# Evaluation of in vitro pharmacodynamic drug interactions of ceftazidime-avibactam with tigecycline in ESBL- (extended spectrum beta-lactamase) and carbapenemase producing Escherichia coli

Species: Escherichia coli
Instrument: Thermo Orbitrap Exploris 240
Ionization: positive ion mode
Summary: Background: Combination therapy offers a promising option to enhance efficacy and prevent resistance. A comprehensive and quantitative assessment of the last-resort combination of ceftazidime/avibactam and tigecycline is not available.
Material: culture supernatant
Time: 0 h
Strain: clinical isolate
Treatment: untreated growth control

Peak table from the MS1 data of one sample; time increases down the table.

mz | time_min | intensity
86.096 | 0.01 | 3.5e6
72.081 | 0.02 | 2.3e6
120.065 | 0.04 | 2.9e6
130.050 | 0.04 | 1.2e6
72.081 | 0.10 | 2.2e6
60.044 | 0.10 | 1.2e6
86.096 | 0.18 | 3.5e6
76.039 | 0.20 | 8.5e5
120.065 | 0.21 | 2.9e6
132.065 | 0.21 | 2.6e6
60.044 | 0.21 | 1.2e6
123.085 | 0.24 | 6.3e5
132.102 | 0.27 | 7.3e6
90.055 | 0.27 | 3.5e6
120.065 | 0.29 | 3.1e6
76.039 | 0.29 | 8.4e5
72.081 | 0.30 | 2.2e6
86.096 | 0.33 | 3.6e6
132.065 | 0.33 | 2.8e6
60.044 | 0.33 | 1.2e6
166.086 | 0.40 | 5.6e6
118.086 | 0.40 | 3.3e6
150.058 | 0.41 | 3.0e6
130.050 | 0.41 | 1.3e6
72.081 | 0.44 | 2.0e6
118.086 | 0.50 | 3.3e6
90.055 | 0.50 | 3.3e6
120.065 | 0.50 | 3.0e6
132.065 | 0.50 | 2.9e6
117.074 | 0.50 | 1.2e6
86.096 | 0.60 | 3.4e6
132.065 | 0.60 | 2.8e6
72.081 | 0.61 | 2.1e6
117.074 | 0.61 | 1.3e6
90.055 | 0.66 | 3.0e6
70.065 | 0.69 | 3.5e6
708.510 | 0.69 | 2.7e6
654.331 | 0.69 | 8.2e5
530.347 | 0.70 | 1.4e6
685.435 | 0.70 | 7.1e5
